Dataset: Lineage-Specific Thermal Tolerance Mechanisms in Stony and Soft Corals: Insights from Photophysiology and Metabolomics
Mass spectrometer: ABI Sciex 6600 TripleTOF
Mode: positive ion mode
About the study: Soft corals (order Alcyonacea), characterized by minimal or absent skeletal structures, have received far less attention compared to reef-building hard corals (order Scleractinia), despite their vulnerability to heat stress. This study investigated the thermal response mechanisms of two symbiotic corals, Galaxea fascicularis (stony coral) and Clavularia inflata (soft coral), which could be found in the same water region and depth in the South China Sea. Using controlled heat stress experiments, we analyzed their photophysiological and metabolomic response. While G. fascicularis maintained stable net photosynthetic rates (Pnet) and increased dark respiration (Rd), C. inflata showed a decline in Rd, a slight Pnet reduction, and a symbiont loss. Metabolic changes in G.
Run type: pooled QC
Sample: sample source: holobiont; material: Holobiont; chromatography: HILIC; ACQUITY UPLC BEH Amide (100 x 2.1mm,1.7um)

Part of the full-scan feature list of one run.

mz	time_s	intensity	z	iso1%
285.144	302	1.3e6	-	-
160.046	302	1.1e6	-	-
166.097	302	9.9e5	-	-
361.161	303	3.7e6	-	-
145.049	303	3.6e6	-	-
205.120	303	2.3e6	-	-
190.108	303	1.8e6	-	-
250.054	303	1.5e6	-	-
123.067	303	1.4e6	-	-
212.128	303	1.4e6	-	-
158.118	304	1.2e7	1	8
665.267	304	7.2e6	-	-
383.145	304	5.8e6	-	-
679.282	304	4.3e6	-	-
397.160	304	4.1e6	-	-
402.260	304	2.6e6	-	-
220.129	304	2.2e6	-	-
472.254	304	2.0e6	-	-
85.076	304	1.6e6	-	-
94.065	304	1.3e6	-	-
160.061	304	1.1e6	-	-
197.165	304	1.3e7	1	17
244.168	304	5.7e6	-	-
274.103	304	5.1e6	-	-
96.056	304	3.3e6	-	-
192.079	304	2.5e6	-	-
273.145	304	1.7e6	-	-
165.088	304	1.3e6	-	-
258.097	304	1.1e6	-	-
146.980	304	1.0e6	-	-
177.066	305	2.1e6	-	-
130.086	306	3.2e6	-	-
180.077	306	3.1e6	-	-
192.123	306	2.9e6	-	-
146.091	306	1.9e6	-	-
118.086	306	6.9e6	-	-
276.155	306	4.1e6	-	-
433.181	306	1.7e6	-	-
541.222	306	1.5e6	-	-
214.144	306	1.4e6	-	-
185.082	306	1.2e6	-	-
790.314	306	1.1e6	-	-
115.050	306	1.1e6	-	-
152.082	306	1.1e6	-	-
244.129	306	1.0e6	-	-
228.145	307	5.2e6	-	-
90.055	307	2.8e6	-	-
398.374	307	2.0e6	-	-
203.103	307	1.8e6	-	-
71.060	307	1.5e6	-	-
100.087	307	1.4e6	-	-
178.108	307	1.1e6	-	-
83.060	308	8.0e6	-	-
204.105	308	6.8e6	-	-
301.139	308	4.2e6	-	-
162.067	308	3.4e6	-	-
206.139	308	2.5e6	-	-
162.069	308	1.9e6	-	-
84.081	308	1.5e6	-	-
189.113	308	1.3e6	-	-
196.096	308	1.3e6	-	-
162.088	308	1.3e6	-	-
114.066	308	1.3e6	-	-
136.062	308	1.0e6	-	-
73.076	308	1.3e6	-	-
262.981	308	1.2e6	-	-
112.051	308	1.0e6	-	-
114.091	309	9.1e6	-	-
158.081	309	1.8e6	-	-
104.071	310	1.0e7	-	-
170.048	310	2.5e6	-	-
87.044	310	9.5e6	-	-
156.113	310	6.9e6	-	-
86.060	310	6.8e6	-	-
88.087	310	3.2e6	-	-
193.020	310	3.1e6	-	-
333.213	310	2.8e6	-	-
247.004	310	1.7e6	-	-
129.066	310	1.4e6	-	-
101.095	310	1.4e6	-	-
71.061	311	3.9e6	-	-
245.149	312	3.9e6	-	-
206.078	312	1.1e6	-	-
665.267	312	6.0e6	-	-
97.076	312	5.2e6	-	-
679.282	312	4.2e6	-	-
189.114	312	1.4e6	-	-
96.044	312	1.3e6	-	-
303.155	312	1.1e6	-	-
289.139	313	5.0e6	-	-
203.103	313	2.3e6	-	-
177.113	313	1.5e6	-	-
228.145	313	1.2e6	-	-
562.374	313	1.2e6	-	-
127.087	313	1.2e6	-	-
197.992	313	1.0e6	-	-
186.112	313	9.9e5	-	-
160.090	314	8.6e6	-	-
96.056	314	4.4e6	-	-
196.133	314	3.7e6	-	-
112.062	314	3.5e6	-	-
163.073	314	2.8e6	-	-
135.067	314	2.6e6	-	-
175.098	314	2.1e6	-	-
112.087	314	1.9e6	-	-
220.129	314	1.7e6	-	-
160.114	314	1.4e6	-	-
213.113	314	1.3e6	-	-
165.088	314	1.1e6	-	-
191.104	314	1.1e6	-	-
176.082	314	1.1e6	-	-
103.050	314	1.0e6	-	-
186.102	314	1.0e6	-	-
118.086	314	9.5e6	-	-
160.088	314	8.2e6	-	-
110.071	314	5.3e6	-	-
190.108	314	3.2e6	-	-
116.071	314	3.0e6	-	-
177.066	314	3.0e6	-	-
206.113	314	2.3e6	-	-
123.067	314	1.3e6	-	-
85.051	314	1.3e6	-	-
152.082	314	1.2e6	-	-
126.077	315	7.3e6	-	-
212.128	315	7.0e6	-	-
144.066	315	5.3e6	-	-
122.071	315	5.0e6	-	-
165.058	315	4.8e6	-	-
124.087	315	4.7e6	-	-
84.081	315	4.3e6	-	-
111.067	315	4.1e6	-	-
120.102	315	2.8e6	-	-
117.066	315	1.9e6	-	-
322.990	315	1.4e6	-	-
160.111	315	1.3e6	-	-
262.981	315	1.2e6	-	-
285.145	315	1.2e6	-	-
178.107	316	5.3e6	-	-
101.071	316	4.0e6	-	-
136.062	316	1.3e6	-	-
173.092	316	1.0e6	-	-
170.118	316	1.0e6	-	-
111.055	316	2.6e6	-	-
285.192	316	1.8e6	-	-
200.128	317	4.6e6	-	-
163.109	317	2.9e6	-	-
256.154	317	2.4e6	-	-
192.102	317	1.9e6	-	-
165.077	317	1.0e6	-	-
397.161	317	1.4e7	-	-
125.071	317	1.3e7	-	-
540.219	317	1.2e7	1	29
423.137	317	1.0e7	-	-
186.089	317	9.1e6	-	-
437.153	317	9.0e6	-	-
384.177	317	8.4e6	-	-
429.187	317	7.7e6	-	-
400.171	317	7.0e6	-	-
508.193	317	6.8e6	-	-
225.123	317	6.3e6	-	-
433.182	317	6.1e6	-	-
439.111	317	5.0e6	-	-
414.187	317	4.3e6	-	-
189.123	317	4.1e6	-	-
554.235	317	3.9e6	-	-
453.127	317	3.8e6	-	-
447.197	317	2.9e6	-	-
109.076	317	2.7e6	-	-
154.074	317	2.7e6	-	-
672.261	317	2.3e6	-	-
218.150	317	2.2e6	-	-
321.156	317	2.1e6	-	-
290.123	317	2.0e6	-	-
418.182	317	1.8e6	-	-
298.090	317	1.7e6	-	-
370.161	317	1.5e6	-	-
149.063	317	1.4e6	-	-
393.127	317	1.4e6	-	-
130.050	317	1.3e6	-	-
184.072	317	1.2e6	-	-
141.102	317	1.1e6	-	-
161.106	317	1.1e6	-	-
190.098	317	1.1e6	-	-
216.098	318	8.4e6	-	-
102.091	318	7.1e6	-	-
163.110	318	4.9e6	-	-
140.082	318	1.3e6	-	-
100.112	319	4.7e6	-	-
224.059	319	4.0e6	-	-
481.314	319	2.4e6	-	-
116.107	319	1.3e6	-	-
216.124	319	1.3e6	-	-
100.073	319	1.0e6	-	-
184.094	319	1.9e6	-	-
185.061	319	1.7e6	-	-
409.014	319	1.6e6	-	-
329.057	319	1.5e6	-	-
199.098	319	1.2e6	-	-
218.139	319	1.2e6	-	-
230.082	320	1.3e7	-	-
